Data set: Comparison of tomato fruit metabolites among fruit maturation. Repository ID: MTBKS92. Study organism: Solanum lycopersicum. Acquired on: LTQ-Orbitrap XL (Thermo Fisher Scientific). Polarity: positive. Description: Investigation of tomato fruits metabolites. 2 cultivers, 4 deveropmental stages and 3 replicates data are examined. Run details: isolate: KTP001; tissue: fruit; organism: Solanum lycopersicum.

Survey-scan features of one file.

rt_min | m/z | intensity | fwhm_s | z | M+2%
26.39 | 350.217 | 6.7e4 | 23 | - | -
26.39 | 101.060 | 5.5e4 | 227 | - | -
26.39 | 327.084 | 5.4e4 | 38 | - | -
26.39 | 245.138 | 3.4e4 | 49 | - | -
26.42 | 235.174 | 3.6e4 | 31 | - | -
26.42 | 577.684 | 3.5e4 | 17 | - | -
26.48 | 201.112 | 3.5e4 | 66 | - | -
26.51 | 1004.543 | 1.1e5 | 9 | 1 | 19
26.51 | 392.264 | 3.6e4 | 97 | - | -
26.54 | 274.201 | 4.2e4 | 86 | - | -
26.58 | 523.254 | 9.3e4 | 13 | 1 | -
26.58 | 275.200 | 6.8e4 | 13 | - | -
26.58 | 332.207 | 5.8e4 | 235 | - | -
26.61 | 748.302 | 3.9e4 | 9 | - | -
26.61 | 239.164 | 3.6e4 | 145 | - | -
26.64 | 216.196 | 7.7e4 | 15 | - | -
26.64 | 346.222 | 6.4e4 | 301 | - | -
26.70 | 364.233 | 5.8e4 | 274 | 1 | -
26.70 | 362.217 | 5.4e4 | 117 | - | -
26.70 | 318.227 | 4.9e4 | 30 | - | -
26.70 | 213.112 | 4.4e4 | 15 | - | -
26.73 | 246.170 | 4.7e4 | 79 | - | -
26.73 | 390.249 | 4.2e4 | 185 | - | -
26.80 | 199.301 | 7.8e4 | 15 | - | -
26.80 | 235.186 | 4.5e4 | 53 | - | -
26.83 | 327.077 | 5.8e4 | 17 | - | -
26.83 | 334.222 | 5.2e4 | 85 | - | -
26.83 | 288.181 | 4.8e4 | 185 | - | -
26.83 | 577.779 | 3.9e4 | 13 | - | -
26.86 | 577.912 | 6.1e4 | 8 | - | -
26.86 | 903.495 | 5.8e4 | 13 | 1 | -
26.86 | 577.953 | 3.7e4 | 21 | - | -
26.89 | 199.303 | 7.1e4 | 25 | - | -
26.89 | 327.069 | 5.0e4 | 8 | - | -
26.89 | 578.088 | 4.0e4 | 15 | - | -
26.92 | 243.123 | 4.0e4 | 119 | - | -
27.05 | 199.304 | 6.8e4 | 59 | - | -
27.05 | 376.233 | 4.7e4 | 113 | - | -
27.05 | 125.096 | 3.9e4 | 47 | - | -
27.05 | 577.902 | 3.6e4 | 11 | - | -
27.08 | 348.202 | 3.9e4 | 104 | - | -
27.14 | 577.835 | 3.4e4 | 8 | - | -
27.14 | 577.787 | 3.3e4 | 17 | - | -
27.17 | 577.806 | 4.0e4 | 15 | - | -
27.17 | 577.872 | 3.4e4 | 15 | - | -
27.24 | 577.934 | 3.8e4 | 47 | - | -
27.27 | 577.862 | 3.6e4 | 28 | - | -
27.36 | 577.765 | 4.9e4 | 9 | - | -
27.39 | 541.264 | 1.6e5 | 11 | 1 | -
27.39 | 558.291 | 9.1e4 | 13 | 1 | -
27.42 | 523.254 | 2.1e5 | 13 | 1 | -
27.42 | 275.201 | 1.2e5 | 13 | 1 | -
27.42 | 182.985 | 1.0e5 | 532 | - | -
27.42 | 125.986 | 9.5e4 | 258 | - | -
27.42 | 290.196 | 6.3e4 | 205 | - | -
27.42 | 235.187 | 6.0e4 | 19 | - | -
27.42 | 327.084 | 4.8e4 | 23 | - | -
27.42 | 448.290 | 3.9e4 | 15 | - | -
27.42 | 1106.574 | 3.3e4 | 8 | - | -
27.46 | 318.191 | 6.1e4 | 322 | - | -
27.46 | 650.426 | 5.4e4 | 8 | 1 | -
27.46 | 436.342 | 4.5e4 | 147 | - | -
27.52 | 327.077 | 5.1e4 | 23 | - | -
27.58 | 273.076 | 1.2e5 | 15 | 1 | -
27.58 | 753.406 | 1.1e5 | 11 | 1 | -
27.58 | 316.212 | 4.0e4 | 173 | - | -
27.64 | 592.421 | 6.2e4 | 11 | 1 | -
27.64 | 578.104 | 4.2e4 | 21 | - | -
27.68 | 1048.569 | 5.5e4 | 9 | 1 | -
27.71 | 167.013 | 7.5e4 | 177 | - | -
27.74 | 199.180 | 9.9e4 | 310 | - | -
27.74 | 578.085 | 4.2e4 | 15 | - | -
27.74 | 235.175 | 4.0e4 | 57 | - | -
27.74 | 578.128 | 3.7e4 | 24 | - | -
27.74 | 578.037 | 3.7e4 | 21 | - | -
27.74 | 578.028 | 3.5e4 | 13 | - | -
27.74 | 578.065 | 3.5e4 | 26 | - | -
27.80 | 327.072 | 6.0e4 | 51 | - | -
27.83 | 578.139 | 3.3e4 | 41 | - | -
27.86 | 577.989 | 5.1e4 | 24 | - | -
27.93 | 264.232 | 6.8e4 | 17 | - | -
27.96 | 327.066 | 6.7e4 | 11 | - | -
27.96 | 578.256 | 3.9e4 | 17 | - | -
27.96 | 237.148 | 3.4e4 | 108 | - | -
28.02 | 578.075 | 3.3e4 | 30 | - | -
28.05 | 199.301 | 6.3e4 | 40 | - | -
28.05 | 578.161 | 4.0e4 | 24 | - | -
28.12 | 199.299 | 5.8e4 | 17 | - | -
28.15 | 578.114 | 4.1e4 | 36 | - | -
28.18 | 302.196 | 5.0e4 | 370 | - | -
28.18 | 110.060 | 3.9e4 | 68 | - | -
28.18 | 235.174 | 3.9e4 | 9 | - | -
28.21 | 602.311 | 3.9e4 | 11 | - | -
28.21 | 577.971 | 3.7e4 | 19 | - | -
28.21 | 586.249 | 3.5e4 | 11 | - | -
28.24 | 327.076 | 6.0e4 | 9 | - | -
28.24 | 577.982 | 3.9e4 | 21 | - | -
28.37 | 577.950 | 3.9e4 | 13 | - | -
28.40 | 327.096 | 4.5e4 | 9 | - | -
28.40 | 578.051 | 3.5e4 | 17 | - | -
28.43 | 420.259 | 4.0e4 | 181 | - | -
28.49 | 214.180 | 2.1e5 | 32 | 1 | -
28.52 | 327.091 | 4.9e4 | 13 | - | -
28.52 | 578.027 | 4.7e4 | 13 | - | -
28.59 | 199.302 | 6.2e4 | 17 | - | -
28.71 | 918.506 | 4.7e4 | 15 | 1 | -
28.74 | 327.075 | 4.0e4 | 10 | - | -
28.78 | 577.906 | 4.3e4 | 11 | - | -
28.78 | 1050.548 | 4.0e4 | 10 | 1 | -
28.81 | 327.082 | 5.9e4 | 21 | - | -
28.81 | 594.400 | 5.1e4 | 13 | - | -
28.84 | 577.957 | 3.8e4 | 15 | - | -
28.87 | 327.086 | 5.1e4 | 13 | - | -
28.94 | 577.879 | 3.3e4 | 15 | - | -
28.97 | 199.294 | 7.1e4 | 38 | - | -
28.97 | 235.174 | 5.4e4 | 30 | - | -
28.97 | 577.853 | 3.6e4 | 19 | - | -
29.00 | 235.176 | 6.9e4 | 15 | - | -
29.09 | 246.152 | 4.5e4 | 11 | - | -
29.16 | 577.754 | 4.5e4 | 7 | - | -
29.16 | 577.798 | 4.5e4 | 15 | - | -
29.16 | 577.769 | 3.4e4 | 9 | - | -
29.28 | 235.175 | 4.9e4 | 30 | - | -
29.31 | 577.815 | 4.9e4 | 17 | - | -
29.38 | 577.732 | 4.5e4 | 17 | - | -
29.41 | 199.291 | 7.1e4 | 24 | - | -
29.41 | 577.786 | 4.0e4 | 19 | - | -
29.41 | 577.775 | 3.3e4 | 23 | - | -
29.44 | 235.169 | 4.1e4 | 11 | - | -
29.47 | 327.116 | 4.0e4 | 11 | - | -
29.60 | 235.184 | 8.2e4 | 47 | - | -
29.60 | 235.177 | 6.9e4 | 30 | - | -
29.60 | 289.248 | 5.3e4 | 10 | - | -
29.60 | 199.133 | 4.2e4 | 27 | - | -
29.63 | 352.233 | 6.7e4 | 44 | - | -
29.63 | 327.100 | 6.7e4 | 11 | - | -
29.63 | 577.918 | 3.4e4 | 30 | - | -
29.66 | 577.702 | 3.3e4 | 17 | - | -
29.69 | 199.291 | 5.9e4 | 8 | - | -
29.73 | 327.088 | 5.7e4 | 13 | - | -
29.73 | 577.853 | 3.3e4 | 10 | - | -
29.76 | 199.286 | 7.3e4 | 30 | - | -
29.76 | 327.092 | 5.6e4 | 8 | - | -
29.79 | 577.571 | 3.3e4 | 34 | - | -
29.85 | 327.081 | 4.4e4 | 23 | - | -
29.88 | 577.600 | 4.1e4 | 17 | - | -
29.92 | 327.070 | 5.6e4 | 9 | - | -
29.95 | 392.288 | 4.9e4 | 174 | - | -
30.01 | 577.808 | 4.6e4 | 13 | - | -
30.04 | 158.154 | 3.7e4 | 23 | - | -
30.17 | 115.112 | 5.1e4 | 28 | - | -
30.17 | 577.649 | 4.6e4 | 10 | - | -
30.17 | 124.039 | 4.0e4 | 55 | - | -
30.17 | 577.709 | 3.6e4 | 34 | - | -
30.20 | 266.233 | 1.2e5 | 23 | - | -
30.20 | 173.154 | 1.2e5 | 25 | - | -
30.20 | 404.264 | 4.4e4 | 55 | - | -
30.20 | 274.165 | 3.7e4 | 104 | - | -
30.23 | 327.065 | 6.0e4 | 15 | - | -
30.23 | 235.175 | 4.0e4 | 11 | - | -
30.23 | 577.669 | 3.8e4 | 19 | - | -
30.23 | 577.759 | 3.3e4 | 32 | - | -
30.30 | 294.264 | 2.4e5 | 23 | 1 | -
30.39 | 578.057 | 3.7e4 | 8 | - | -
30.42 | 327.082 | 5.3e4 | 17 | - | -
30.48 | 199.282 | 7.7e4 | 17 | - | -
30.48 | 577.736 | 3.4e4 | 21 | - | -
30.52 | 327.072 | 5.8e4 | 11 | - | -
30.52 | 235.176 | 5.2e4 | 44 | - | -
30.52 | 577.972 | 3.5e4 | 25 | - | -
30.52 | 578.188 | 3.4e4 | 13 | - | -
30.58 | 235.176 | 5.6e4 | 13 | - | -
30.67 | 577.760 | 4.0e4 | 15 | - | -
30.77 | 343.248 | 4.0e4 | 23 | - | -
30.77 | 577.889 | 3.3e4 | 42 | - | -
30.83 | 235.184 | 7.2e4 | 61 | - | -
30.89 | 327.100 | 5.8e4 | 13 | - | -
30.89 | 577.688 | 3.6e4 | 11 | - | -
30.96 | 235.188 | 3.8e4 | 34 | - | -
31.05 | 199.278 | 7.7e4 | 11 | - | -
31.05 | 327.093 | 5.5e4 | 17 | - | -
31.05 | 577.983 | 3.6e4 | 21 | - | -
31.12 | 645.292 | 5.8e4 | 12 | 1 | -
31.12 | 235.190 | 3.3e4 | 21 | - | -
31.15 | 327.094 | 5.9e4 | 15 | - | -
31.18 | 199.275 | 6.8e4 | 10 | - | -
31.18 | 577.950 | 4.1e4 | 10 | - | -
31.18 | 578.034 | 3.6e4 | 13 | - | -
31.25 | 360.238 | 4.3e4 | 42 | - | -
31.31 | 102.093 | 3.3e4 | 27 | - | -
31.34 | 577.760 | 4.2e4 | 25 | - | -
31.37 | 1101.696 | 5.2e4 | 45 | - | -
31.37 | 198.480 | 3.6e4 | 21 | - | -
31.37 | 577.819 | 3.3e4 | 51 | - | -
31.40 | 327.078 | 6.2e4 | 23 | - | -
31.40 | 139.075 | 4.6e4 | 81 | - | -
31.40 | 577.970 | 3.9e4 | 25 | - | -
31.40 | 578.005 | 3.8e4 | 57 | - | -
31.40 | 472.246 | 3.7e4 | 70 | - | -
31.44 | 1093.237 | 2.0e5 | 8 | 2 | -
